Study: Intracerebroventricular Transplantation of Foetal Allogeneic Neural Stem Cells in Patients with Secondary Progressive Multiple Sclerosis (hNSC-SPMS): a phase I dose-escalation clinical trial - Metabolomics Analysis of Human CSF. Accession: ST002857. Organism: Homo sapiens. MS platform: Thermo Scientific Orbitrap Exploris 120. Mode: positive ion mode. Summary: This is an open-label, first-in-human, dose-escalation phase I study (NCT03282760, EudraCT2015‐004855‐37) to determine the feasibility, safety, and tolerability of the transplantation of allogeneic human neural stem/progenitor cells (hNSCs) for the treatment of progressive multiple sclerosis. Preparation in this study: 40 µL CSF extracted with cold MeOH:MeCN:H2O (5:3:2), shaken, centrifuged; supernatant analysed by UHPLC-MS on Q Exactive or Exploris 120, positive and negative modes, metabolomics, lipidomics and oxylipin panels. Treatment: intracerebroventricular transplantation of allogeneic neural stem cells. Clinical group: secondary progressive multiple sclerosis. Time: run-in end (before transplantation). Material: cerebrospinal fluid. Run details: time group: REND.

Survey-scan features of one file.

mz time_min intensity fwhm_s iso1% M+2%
634.659 0.67 9.5e5 1 - -
570.666 0.67 9.5e5 1 - -
512.707 0.67 8.1e5 1 - -
454.748 0.67 6.7e5 1 - -
80.948 0.67 2.7e7 2 - -
82.945 0.67 9.4e6 2 - -
382.767 0.67 6.5e6 2 - -
324.808 0.67 5.9e6 1 - -
440.725 0.67 5.0e6 1 - -
322.811 0.67 4.5e6 1 - -
384.764 0.67 4.4e6 1 - -
380.770 0.67 4.0e6 2 - -
138.906 0.67 3.8e6 2 - -
442.723 0.67 3.7e6 1 - -
312.782 0.67 3.7e6 2 - -
498.684 0.67 3.2e6 1 - -
500.681 0.67 3.1e6 1 - -
326.805 0.67 2.7e6 1 - -
140.904 0.67 2.7e6 2 - -
438.728 0.67 2.5e6 1 - -
96.922 0.67 2.4e6 2 - -
558.640 0.67 2.3e6 1 - -
556.643 0.67 2.1e6 1 - -
616.599 0.67 1.6e6 1 - -
502.678 0.67 1.5e6 1 - -
444.720 0.67 1.5e6 1 - -
560.637 0.67 1.5e6 1 - -
496.687 0.67 1.4e6 2 - -
386.761 0.67 1.3e6 1 - -
614.601 0.67 1.3e6 1 - -
318.773 0.67 1.1e6 2 - -
618.596 0.67 1.1e6 1 - -
674.557 0.67 1.1e6 1 - -
624.630 0.67 1.0e6 1 - -
222.868 0.67 1.0e6 2 - -
684.586 0.67 9.2e5 1 - -
398.741 0.67 8.7e5 1 - -
456.700 0.67 8.3e5 1 - -
554.646 0.67 7.3e5 1 - -
686.583 0.67 7.3e5 1 - -
676.554 0.67 7.1e5 1 - -
628.625 0.67 7.1e5 1 - -
664.529 0.67 6.8e5 1 - -
564.675 0.67 6.8e5 1 - -
340.782 0.67 6.7e5 1 - -
256.821 0.68 1.2e7 2 - -
254.824 0.68 9.3e6 2 - -
314.779 0.68 6.1e6 2 - -
258.818 0.68 5.6e6 2 - -
198.862 0.68 5.4e6 2 - -
196.865 0.68 5.1e6 2 - -
430.697 0.68 4.0e6 2 - -
316.776 0.68 3.8e6 2 - -
490.652 0.68 2.3e6 2 - -
434.691 0.68 2.1e6 2 - -
428.700 0.68 1.8e6 2 - -
200.859 0.68 1.8e6 2 - -
376.732 0.68 1.7e6 2 - -
548.611 0.68 1.6e6 2 - -
546.614 0.68 1.3e6 2 - -
606.570 0.68 1.2e6 2 - -
260.815 0.68 1.2e6 2 - -
608.567 0.68 1.0e6 2 - -
272.795 0.68 1.0e6 2 - -
486.658 0.68 8.9e5 2 - -
388.712 0.68 8.2e5 2 - -
790.474 0.68 7.8e5 1 - -
448.668 0.68 7.2e5 1 - -
270.798 0.68 6.7e5 2 - -
203.052 0.68 9.6e7 1 7 1
205.068 0.68 7.2e6 1 7 -
169.058 0.68 5.9e6 2 5 -
191.040 0.68 5.8e6 2 5 -
372.738 0.68 5.3e6 2 - -
374.735 0.68 4.4e6 2 - -
219.026 0.68 4.1e6 1 - -
432.694 0.68 4.0e6 2 - -
370.741 0.68 2.8e6 2 - -
488.655 0.68 2.1e6 2 - -
225.034 0.68 1.9e6 1 - -
188.176 0.68 1.6e6 1 - -
492.649 0.68 1.5e6 2 - -
140.068 0.68 1.4e6 1 - -
550.608 0.68 1.3e6 2 - -
248.999 0.68 1.2e6 2 - -
364.916 0.68 9.7e5 2 - -
306.958 0.68 9.6e5 2 - -
604.573 0.68 9.3e5 2 - -
366.913 0.68 9.0e5 2 - -
188.139 0.68 8.7e5 1 - -
164.029 0.68 8.5e5 2 - -
504.871 0.68 8.4e5 1 - -
482.830 0.68 7.6e5 2 - -
502.875 0.68 7.2e5 1 - -
390.709 0.68 7.0e5 2 - -
494.646 0.68 6.7e5 2 - -
104.107 0.69 2.5e7 1 4 -
147.076 0.69 1.2e7 1 5 -
383.116 0.69 4.6e6 1 - -
175.058 0.69 4.5e6 1 - -
318.970 0.69 4.5e6 1 7 65
494.843 0.69 4.0e6 1 6 61
376.928 0.69 3.3e6 1 7 97
492.846 0.69 2.6e6 1 6 -
782.443 0.69 1.2e6 2 - -
670.716 0.69 1.2e6 1 - -
552.802 0.69 1.1e6 1 - -
610.760 0.69 1.1e6 1 - -
380.923 0.69 1.0e6 1 - -
120.066 0.69 1.0e6 1 - -
612.757 0.69 1.0e6 1 - -
780.446 0.69 9.9e5 2 - -
784.440 0.69 9.8e5 2 - -
668.719 0.69 9.4e5 1 - -
261.011 0.69 8.6e5 1 - -
672.713 0.69 8.5e5 1 - -
498.837 0.69 8.3e5 1 - -
554.798 0.69 8.2e5 1 - -
263.074 0.69 8.1e5 2 - -
846.588 0.69 7.1e5 1 - -
162.112 0.69 3.2e7 1 - -
136.048 0.69 6.5e6 1 - -
144.066 0.69 7.2e5 3 - -
332.095 0.69 6.8e5 2 - -
132.077 0.70 2.4e7 1 4 -
227.125 0.70 1.9e7 1 9 -
74.060 0.70 1.2e7 1 - -
181.008 0.70 3.8e6 1 - -
154.059 0.70 2.1e6 1 - -
238.967 0.70 1.0e6 1 - -
249.107 0.70 9.7e5 1 - -
176.041 0.70 7.2e5 1 - -
296.926 0.70 7.1e5 1 - -
121.072 0.70 5.7e6 1 - -
198.087 0.70 1.1e6 1 - -
187.058 0.70 9.9e5 1 - -
159.063 0.71 2.6e6 1 - -
144.102 0.71 2.5e6 1 6 -
192.159 0.71 4.6e7 1 10 -
215.016 0.71 3.5e7 1 - -
204.123 0.71 2.9e7 1 10 -
236.998 0.71 2.1e7 1 7 -
132.102 0.71 1.1e7 1 6 -
118.086 0.71 1.1e7 1 5 2
241.155 0.71 5.0e6 1 - -
258.980 0.71 4.2e6 1 - -
208.154 0.71 4.0e6 1 - -
160.133 0.71 3.9e6 1 - -
247.042 0.71 3.7e6 1 8 -
130.050 0.71 3.6e6 1 4 -
261.058 0.71 3.2e6 1 10 -
169.036 0.71 2.6e6 1 - -
262.129 0.71 1.9e6 1 13 -
203.139 0.71 1.8e6 1 - -
174.149 0.71 1.5e6 1 - -
218.139 0.71 1.4e6 1 - -
150.058 0.71 1.4e6 1 - -
159.028 0.71 1.4e6 1 - -
173.042 0.71 1.3e6 1 - -
86.097 0.71 1.1e6 1 - -
282.120 0.71 1.1e6 1 - -
177.039 0.71 1.1e6 1 - -
72.081 0.71 9.2e5 1 - -
384.115 0.71 8.8e5 1 - -
252.972 0.71 8.5e5 1 - -
267.059 0.71 8.0e5 1 - -
137.046 0.71 8.0e5 1 - -
157.097 0.71 7.7e5 1 - -
148.982 0.71 7.2e5 1 - -
119.070 0.71 6.8e5 1 - -
305.098 0.71 6.7e5 1 - -
166.086 0.72 2.7e6 2 7 -
135.003 0.72 9.2e5 2 - -
250.038 0.72 7.6e5 1 - -
403.233 0.72 3.9e6 68 22 -
236.998 0.80 6.8e5 5 7 -
82.537 0.82 6.9e5 8 - -
172.977 0.88 1.7e6 6 5 -
204.123 0.90 7.2e5 1 10 -
173.042 0.90 1.2e6 1 5 -
169.036 0.91 2.2e6 1 4 -
215.016 0.92 4.3e7 1 7 1
210.061 0.92 2.9e6 1 6 -
437.973 0.92 2.6e6 1 34 -
137.046 0.92 2.2e6 1 - -
150.058 0.92 2.1e6 1 - -
129.018 0.92 1.7e6 1 - -
287.980 0.92 1.2e6 1 9 40
407.043 0.92 1.1e6 1 - -
166.053 0.92 1.1e6 1 - -
175.024 0.92 9.5e5 1 7 -
147.029 0.92 8.9e5 1 - -
262.129 0.92 7.5e5 1 - -
193.034 0.92 7.0e5 1 - -
159.028 0.92 6.9e5 1 - -
230.990 0.92 6.9e5 1 - -
153.041 0.92 2.3e6 1 7 -
242.982 0.92 1.4e6 2 5 -
335.977 0.92 1.2e6 1 8 -
208.154 0.92 1.2e6 1 - -
